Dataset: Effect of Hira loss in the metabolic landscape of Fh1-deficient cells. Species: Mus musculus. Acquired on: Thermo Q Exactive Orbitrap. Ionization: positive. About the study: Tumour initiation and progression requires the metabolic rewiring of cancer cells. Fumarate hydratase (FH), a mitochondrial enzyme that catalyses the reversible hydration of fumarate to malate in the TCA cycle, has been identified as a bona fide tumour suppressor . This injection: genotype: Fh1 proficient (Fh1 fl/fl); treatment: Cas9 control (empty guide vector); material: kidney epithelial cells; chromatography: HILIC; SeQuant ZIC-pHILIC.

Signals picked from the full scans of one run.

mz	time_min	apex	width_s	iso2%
143.081	15.70	2.4e6	74	-
251.000	15.70	2.0e6	329	-
146.980	15.70	1.6e6	95	-
239.139	15.70	1.4e6	321	-
212.081	15.70	1.3e6	179	-
252.997	15.70	1.2e6	316	-
149.023	15.70	1.2e6	217	-
241.154	15.70	1.1e6	326	-
305.251	15.70	1.1e6	219	-
113.071	15.70	9.4e5	105	-
291.640	15.70	8.3e5	6	-
300.645	15.70	8.1e5	6	-
98.983	15.70	8.0e5	77	-
156.077	15.70	6.8e5	80	-
217.107	15.70	5.5e5	279	-
212.112	15.70	4.9e5	61	-
205.143	15.70	4.3e5	109	-
174.992	15.70	4.2e5	50	-
198.124	15.70	4.0e5	89	-
123.040	15.70	3.9e5	95	-
122.081	15.70	3.5e5	82	-
172.097	15.70	3.4e5	21	-
212.115	15.70	3.2e5	48	-
154.086	15.70	2.9e5	8	-
137.115	15.70	2.7e5	21	-
170.081	15.70	2.7e5	11	-
289.139	15.70	2.5e5	28	-
212.127	15.70	2.2e5	13	-
98.983	15.72	4.4e5	5	-
212.072	15.72	2.9e5	33	-
621.317	15.72	2.8e5	9	-
710.361	15.74	3.8e5	15	-
709.933	15.76	6.3e5	19	-
828.088	15.80	3.5e5	13	-
618.447	15.80	2.6e5	5	-
88.076	15.84	1.8e6	9	-
710.076	15.86	5.2e5	22	-
705.794	15.86	2.2e5	5	-
709.646	15.90	2.7e5	14	-
202.180	15.92	3.0e5	40	-
706.368	15.93	3.4e5	28	-
710.504	15.93	3.0e5	7	-
212.072	15.95	2.5e5	7	-
232.117	15.97	2.9e5	62	-
714.725	15.97	2.4e5	9	-
152.128	15.97	2.2e5	12	-
828.254	16.01	3.2e5	23	-
262.888	16.01	2.3e5	8	-
257.932	16.03	9.5e5	13	-
372.065	16.03	4.5e5	88	-
358.049	16.03	2.9e5	91	-
706.081	16.05	3.9e5	23	-
139.018	16.05	2.7e5	61	-
88.076	16.15	1.7e6	6	-
621.192	16.15	3.8e5	6	-
212.081	16.17	7.5e5	25	-
710.362	16.17	3.2e5	8	-
621.317	16.17	3.0e5	15	-
354.925	16.19	5.1e5	12	-
706.224	16.19	3.5e5	20	-
337.898	16.21	1.4e6	11	-
342.854	16.21	2.3e5	11	-
124.087	16.23	2.2e6	13	-
200.173	16.23	4.3e5	177	-
88.076	16.25	1.6e6	5	-
323.174	16.29	4.6e5	66	-
212.075	16.29	2.7e5	11	-
388.253	16.29	2.6e5	34	-
287.221	16.31	2.0e6	286	-
330.008	16.31	1.7e6	329	-
344.034	16.31	8.9e5	234	-
346.031	16.31	8.5e5	309	-
828.254	16.31	2.2e5	19	-
111.117	16.32	9.2e5	293	-
141.113	16.34	2.7e5	28	-
88.076	16.36	2.2e6	21	-
90.091	16.36	2.0e6	70	-
125.071	16.36	1.4e6	42	-
88.112	16.36	7.6e5	194	-
271.143	16.36	3.0e5	24	-
262.907	16.36	2.8e5	43	-
86.096	16.36	2.6e5	18	-
99.055	16.36	2.6e5	33	-
126.055	16.38	7.9e5	291	-
300.194	16.38	6.5e5	19	-
164.067	16.38	3.3e5	99	-
199.180	16.38	2.2e5	23	-
218.186	16.40	3.8e5	22	-
421.173	16.40	3.2e5	21	-
135.101	16.42	3.5e5	94	-
158.165	16.42	2.4e5	15	-
220.182	16.42	2.2e5	116	-
146.165	16.44	1.8e6	16	-
193.095	16.44	2.7e5	21	-
656.251	16.46	8.4e5	19	-
709.789	16.46	3.4e5	12	-
445.665	16.46	2.8e5	11	-
406.690	16.46	2.4e5	7	-
288.225	16.48	3.6e5	112	-
213.094	16.50	1.0e6	9	-
339.620	16.50	5.8e5	20	-
461.138	16.50	4.8e5	16	-
618.323	16.50	2.8e5	8	-
617.947	16.52	4.0e5	11	-
406.189	16.54	5.7e5	20	-
216.066	16.54	4.7e5	28	-
128.082	16.54	3.6e5	34	-
143.040	16.54	2.9e5	82	-
706.223	16.54	2.2e5	8	-
124.087	16.58	2.5e6	16	-
146.165	16.58	1.9e6	9	-
89.107	16.58	1.6e6	22	-
72.081	16.58	1.2e6	24	-
146.980	16.58	1.2e6	33	-
126.103	16.58	2.8e5	59	-
405.199	16.62	1.4e6	32	-
243.120	16.64	2.6e5	7	-
582.272	16.64	2.6e5	6	-
183.975	16.64	2.2e5	6	-
106.971	16.66	1.6e6	3	-
164.930	16.66	1.4e6	9	-
142.948	16.66	1.0e6	8	-
275.103	16.66	9.3e5	33	-
296.051	16.66	8.9e5	17	-
215.125	16.66	8.8e5	12	-
273.167	16.66	5.5e5	13	-
362.023	16.66	3.9e5	8	-
136.087	16.66	3.4e5	10	-
173.078	16.66	3.0e5	7	-
256.059	16.68	1.3e6	16	-
226.904	16.68	8.0e5	16	-
229.141	16.68	7.7e5	26	-
186.912	16.68	6.7e5	15	-
208.001	16.68	5.3e5	13	-
204.922	16.68	4.7e5	8	-
168.937	16.68	3.4e5	6	-
257.136	16.68	3.0e5	12	-
317.997	16.68	2.4e5	10	-
266.897	16.70	4.4e5	14	-
166.975	16.72	1.7e6	16	-
253.059	16.72	1.2e6	16	-
252.025	16.73	1.0e6	15	-
185.115	16.73	9.0e5	18	-
663.847	16.73	6.9e5	7	-
170.950	16.73	6.9e5	17	-
611.868	16.73	5.4e5	11	-
621.856	16.73	4.5e5	6	-
253.962	16.73	3.2e5	8	-
896.284	16.73	2.4e5	9	-
685.829	16.75	1.4e6	10	-
623.828	16.75	7.5e5	10	-
665.819	16.75	7.1e5	11	-
168.938	16.75	6.2e5	9	-
528.887	16.75	5.9e5	13	-
747.829	16.75	5.1e5	11	-
253.931	16.75	4.5e5	16	-
539.846	16.75	3.5e5	10	-
350.230	16.75	2.9e5	5	-
834.285	16.75	2.7e5	7	-
443.904	16.75	2.4e5	9	-
739.313	16.75	2.3e5	8	-
128.949	16.77	2.6e6	17	-
674.838	16.77	1.6e6	10	-
862.812	16.77	1.3e6	11	-
705.837	16.77	9.3e5	9	-
601.847	16.77	8.6e5	13	-
157.083	16.77	7.8e5	22	-
234.908	16.77	7.6e5	14	-
875.774	16.77	6.4e5	9	-
718.801	16.77	6.2e5	9	-
550.869	16.77	5.3e5	13	-
687.801	16.77	5.3e5	9	-
843.303	16.77	5.0e5	7	-
709.784	16.77	4.8e5	9	-
559.855	16.77	4.7e5	6	-
717.330	16.77	3.9e5	8	-
590.855	16.77	3.8e5	13	-
612.868	16.77	3.7e5	8	-
823.293	16.77	3.6e5	8	-
128.992	16.77	3.4e5	13	-
579.865	16.77	3.2e5	9	-
528.855	16.77	3.1e5	10	-
87.977	16.77	2.4e5	14	-
853.793	16.79	2.1e6	9	-
727.820	16.79	1.7e6	9	-
128.960	16.79	1.6e6	13	-
769.811	16.79	1.4e6	11	-
209.972	16.79	1.3e6	17	-
643.838	16.79	1.2e6	10	-
780.801	16.79	1.2e6	9	-
864.783	16.79	9.7e5	9	-
895.784	16.79	8.9e5	8	-
350.987	16.79	6.5e5	18	-
634.819	16.79	5.8e5	7	-
729.792	16.79	5.3e5	7	-
603.819	16.79	5.2e5	8	-
813.774	16.79	5.2e5	9	-
656.801	16.79	5.0e5	10	-
789.820	16.79	4.8e5	8	-
561.827	16.79	4.8e5	7	-
128.963	16.79	4.1e5	18	-
254.932	16.79	4.0e5	6	-
873.801	16.79	3.8e5	9	-
550.837	16.79	3.6e5	8	-
854.295	16.79	3.1e5	10	-
697.321	16.79	3.1e5	9	-
227.125	16.79	3.0e5	14	-
824.764	16.79	2.9e5	6	-
79.647	16.79	2.8e5	9	-
835.758	16.79	2.7e5	9	-
519.838	16.79	2.6e5	11	-
762.765	16.79	2.6e5	7	-
354.895	16.81	2.5e6	13	-
720.774	16.81	2.1e6	10	-
782.774	16.81	1.8e6	10	-
398.885	16.81	1.7e6	13	-
811.802	16.81	1.7e6	9	-
760.792	16.81	1.7e6	10	-
804.757	16.81	1.7e6	9	-
842.802	16.81	1.6e6	11	-
758.820	16.81	1.5e6	10	-
826.738	16.81	1.3e6	10	-
844.775	16.81	1.2e6	9	-
696.820	16.81	1.1e6	9	-
742.756	16.81	1.0e6	10	-
833.783	16.81	1.0e6	8	-
749.801	16.81	9.3e5	8	-
612.838	16.81	8.3e5	9	-
698.765	16.81	7.3e5	8	-
186.957	16.81	7.0e5	15	-
348.989	16.81	6.3e5	21	-
707.810	16.81	6.1e5	11	-
581.837	16.81	6.0e5	9	-
831.811	16.81	5.9e5	8	-
526.831	16.81	5.5e5	10	-
645.810	16.81	5.4e5	5	-
302.905	16.81	5.0e5	8	-
583.810	16.81	5.0e5	8	-
605.792	16.81	4.7e5	7	-
292.920	16.81	4.5e5	13	-
142.967	16.81	4.5e5	13	-
770.312	16.81	4.1e5	9	-
886.764	16.81	4.1e5	5	-
855.764	16.81	4.1e5	8	-
812.303	16.81	4.0e5	11	-
866.758	16.81	4.0e5	11	-
442.875	16.81	3.8e5	8	-
248.931	16.81	3.8e5	8	-
70.315	16.81	3.8e5	8	-
667.793	16.81	3.6e5	9	-
728.320	16.81	3.3e5	7	-
675.339	16.81	3.1e5	7	-
889.745	16.81	3.1e5	8	-
84.963	16.81	2.7e5	6	-
102.974	16.83	1.6e6	11	-
309.203	16.83	1.5e6	23	-
764.737	16.83	1.1e6	10	-
791.792	16.83	7.8e5	6	-
802.783	16.83	6.2e5	6	-
541.819	16.83	6.1e5	8	-
801.313	16.83	4.0e5	8	-
79.724	16.83	4.0e5	14	-
771.783	16.83	3.7e5	7	-
746.797	16.83	3.2e5	7	-
740.782	16.83	3.0e5	9	-
85.219	16.83	2.9e5	10	-
317.916	16.83	2.9e5	9	-
169.980	16.85	1.7e6	17	-
104.008	16.85	1.3e6	17	-
147.998	16.85	1.2e6	18	-
84.911	16.85	5.6e5	5	-
830.779	16.85	4.5e5	6	-
74.228	16.85	2.9e5	14	-
171.099	16.85	2.9e5	15	-
850.789	16.85	2.7e5	5	-
298.922	16.87	6.9e5	14	-
861.780	16.87	5.2e5	5	-
682.825	16.87	4.9e5	5	-
766.806	16.87	4.6e5	5	-
168.940	16.87	4.4e5	6	-
693.816	16.87	3.2e5	6	-
608.776	16.89	5.7e5	7	-
838.766	16.89	5.0e5	7	-
808.797	16.89	4.3e5	7	-
735.806	16.89	3.2e5	6	-
820.729	16.89	3.0e5	6	-
732.802	16.91	1.9e6	7	-
670.803	16.91	1.9e6	7	-
568.784	16.91	1.8e6	7	-
524.820	16.91	1.7e6	8	-
608.802	16.91	1.2e6	8	-
546.802	16.91	1.1e6	7	-
816.785	16.91	1.1e6	7	-
630.784	16.91	1.1e6	6	-
754.784	16.91	1.0e6	7	-
94.929	16.91	8.8e5	5	-
436.841	16.91	8.7e5	8	-
674.748	16.91	8.2e5	7	-
714.767	16.91	7.0e5	8	-
652.766	16.91	6.5e5	8	-
798.748	16.91	4.4e5	8	-
776.766	16.91	4.1e5	7	-
736.748	16.91	3.9e5	7	-
98.983	16.91	2.5e5	10	-
352.984	16.91	2.4e5	22	-
564.839	16.93	2.7e6	9	9
648.821	16.93	2.0e6	8	-
586.820	16.93	1.9e6	8	-
502.812	16.93	1.7e6	8	-
626.839	16.93	1.2e6	8	-
692.784	16.93	1.2e6	7	-
330.876	16.93	1.2e6	9	-
710.821	16.93	1.1e6	8	-
584.758	16.93	8.2e5	7	-
518.786	16.93	8.1e5	8	-
144.920	16.93	6.9e5	5	-
794.803	16.93	6.8e5	8	-
374.866	16.93	6.4e5	8	-
832.758	16.93	5.6e5	6	-
708.758	16.93	4.3e5	7	-
646.758	16.93	3.9e5	6	-
854.740	16.93	3.9e5	5	-
690.721	16.93	3.1e5	5	-
464.819	16.93	2.8e5	5	-
182.949	16.93	2.8e5	24	-
270.900	16.93	2.8e5	8	-
758.732	16.93	2.7e5	9	-
751.778	16.93	2.6e5	14	-
504.837	16.93	2.6e5	5	-
226.910	16.93	2.5e5	8	-
650.820	16.93	2.5e5	6	-
420.854	16.93	2.5e5	6	-
228.007	16.94	1.8e6	12	-
478.794	16.94	1.4e6	8	-
602.794	16.94	9.0e5	8	-
458.874	16.94	8.3e5	9	-
748.776	16.94	8.0e5	7	-
540.794	16.94	7.6e5	8	-
686.776	16.94	7.0e5	8	-
624.776	16.94	5.6e5	7	-
562.776	16.94	4.6e5	6	-
624.749	16.94	4.3e5	5	-
730.740	16.94	3.7e5	6	-
452.815	16.94	3.3e5	6	-
810.776	16.94	2.9e5	6	-
186.924	16.94	2.4e5	9	-
228.910	16.96	2.5e6	10	-
412.822	16.96	2.1e6	9	-
496.830	16.96	1.8e6	8	-
186.918	16.96	1.7e6	10	-
580.812	16.96	1.4e6	9	16
122.945	16.96	1.3e6	10	-
518.812	16.96	1.2e6	8	-
664.794	16.96	1.2e6	7	-
456.812	16.96	1.1e6	9	-
374.892	16.96	7.7e5	10	-
642.813	16.96	6.6e5	7	-
474.848	16.96	6.2e5	8	-
726.794	16.96	5.8e5	8	-
770.758	16.96	4.9e5	7	-
848.732	16.96	3.7e5	6	-
414.846	16.96	3.3e5	8	-
414.820	16.96	3.2e5	7	-
498.829	16.96	2.8e5	7	-
668.739	16.96	2.5e5	7	-
724.731	16.96	2.3e5	6	-
412.848	16.98	2.2e6	9	-
558.831	16.98	2.1e6	8	15
434.830	16.98	1.8e6	8	-
284.876	16.98	1.5e6	9	-
80.954	16.98	1.3e6	12	-
512.804	16.98	1.0e6	7	-
428.796	16.98	1.0e6	8	-
596.786	16.98	9.1e5	7	-
494.767	16.98	8.7e5	7	-
240.886	16.98	6.7e5	9	-
472.786	16.98	6.2e5	6	-
680.768	16.98	5.7e5	7	-
600.731	16.98	4.7e5	6	-
534.761	16.98	4.2e5	6	-
702.750	16.98	4.1e5	7	-
374.827	16.98	4.1e5	8	-
742.768	16.98	3.4e5	8	-
640.750	16.98	3.0e5	7	-
556.768	16.98	3.0e5	6	-
242.878	16.98	2.9e5	9	-
245.978	16.98	2.8e5	16	-
230.908	16.98	2.6e5	8	-
576.803	16.98	2.5e5	7	-
662.731	16.98	2.5e5	5	-
322.832	17.00	2.5e6	8	-
202.892	17.00	1.8e6	9	-
244.884	17.00	1.6e6	9	-
388.803	17.00	1.3e6	7	-
428.822	17.00	1.1e6	8	-
574.804	17.00	1.0e6	9	-
450.804	17.00	7.4e5	8	-
534.786	17.00	6.6e5	8	-
324.830	17.00	6.0e5	8	-
79.990	17.00	4.7e5	13	-
